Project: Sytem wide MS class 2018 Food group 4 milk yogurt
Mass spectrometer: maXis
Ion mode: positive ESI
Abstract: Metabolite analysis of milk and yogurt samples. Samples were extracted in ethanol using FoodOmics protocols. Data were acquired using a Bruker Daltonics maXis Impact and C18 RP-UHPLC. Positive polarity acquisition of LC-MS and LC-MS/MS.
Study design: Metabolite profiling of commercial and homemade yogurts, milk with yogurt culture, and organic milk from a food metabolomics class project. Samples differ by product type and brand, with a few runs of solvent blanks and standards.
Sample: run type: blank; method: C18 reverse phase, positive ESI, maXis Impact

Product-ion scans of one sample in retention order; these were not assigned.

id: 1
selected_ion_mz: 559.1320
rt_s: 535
ms2:
  - {mz: 299.0638, i: 3}
  - {mz: 559.1319, i: 100}

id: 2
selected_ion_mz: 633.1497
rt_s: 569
ms2:
  - {mz: 633.1511, i: 100}

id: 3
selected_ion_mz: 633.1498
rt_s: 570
ms2:
  - {mz: 299.0610, i: 1}
  - {mz: 301.0547, i: 2}
  - {mz: 355.0664, i: 1}
  - {mz: 357.0676, i: 2}
  - {mz: 358.0646, i: 1}
  - {mz: 633.1494, i: 100}

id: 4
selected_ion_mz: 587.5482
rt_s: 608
ms2:
  - {mz: 184.8920, i: 2}
  - {mz: 587.5488, i: 100}

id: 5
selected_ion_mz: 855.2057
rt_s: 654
ms2:
  - {mz: 299.0686, i: 3}
  - {mz: 355.0659, i: 3}
  - {mz: 356.0802, i: 2}
  - {mz: 357.0672, i: 3}
  - {mz: 785.6752, i: 4}
  - {mz: 855.2068, i: 100}

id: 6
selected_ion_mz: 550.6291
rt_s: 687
ms2:
  - {mz: 87.9770, i: 5}
  - {mz: 550.6293, i: 100}

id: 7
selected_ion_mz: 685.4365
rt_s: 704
ms2:
  - {mz: 295.8952, i: 1}
  - {mz: 685.4370, i: 100}

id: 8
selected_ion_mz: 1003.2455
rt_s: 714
ms2:
  - {mz: 355.0699, i: 9}
  - {mz: 357.0645, i: 5}
  - {mz: 359.0284, i: 7}
  - {mz: 371.1011, i: 6}
  - {mz: 1003.2397, i: 100}

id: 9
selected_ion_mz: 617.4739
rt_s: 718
ms2:
  - {mz: 295.9044, i: 5}
  - {mz: 540.0037, i: 5}
  - {mz: 559.5176, i: 100}
  - {mz: 560.5215, i: 40}
  - {mz: 561.5314, i: 6}
  - {mz: 615.5834, i: 9}

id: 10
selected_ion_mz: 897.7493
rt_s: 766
ms2:
  - {mz: 321.2415, i: 12}
  - {mz: 467.4070, i: 4}
  - {mz: 615.4841, i: 6}
  - {mz: 641.5150, i: 6}
  - {mz: 642.5239, i: 6}
  - {mz: 644.5676, i: 4}
  - {mz: 745.6313, i: 34}
  - {mz: 746.6354, i: 21}
  - {mz: 747.6433, i: 4}
  - {mz: 771.6493, i: 17}
  - {mz: 772.6540, i: 6}
  - {mz: 827.7034, i: 8}
  - {mz: 895.7273, i: 9}
  - {mz: 897.7526, i: 100}

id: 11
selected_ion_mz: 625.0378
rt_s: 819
ms2:
  - {mz: 331.9540, i: 1}
  - {mz: 393.9702, i: 2}
  - {mz: 413.9758, i: 2}
  - {mz: 415.9716, i: 1}
  - {mz: 455.9867, i: 2}
  - {mz: 475.9928, i: 3}
  - {mz: 477.9896, i: 4}
  - {mz: 540.0061, i: 11}
  - {mz: 541.0089, i: 2}
  - {mz: 558.0172, i: 4}
  - {mz: 622.0290, i: 100}
  - {mz: 623.0320, i: 18}

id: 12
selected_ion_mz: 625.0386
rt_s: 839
ms2:
  - {mz: 331.9523, i: 1}
  - {mz: 393.9703, i: 2}
  - {mz: 413.9762, i: 2}
  - {mz: 415.9724, i: 2}
  - {mz: 455.9888, i: 2}
  - {mz: 475.9927, i: 2}
  - {mz: 477.9891, i: 4}
  - {mz: 540.0054, i: 11}
  - {mz: 541.0073, i: 1}
  - {mz: 558.0151, i: 4}
  - {mz: 622.0287, i: 100}
  - {mz: 623.0321, i: 18}
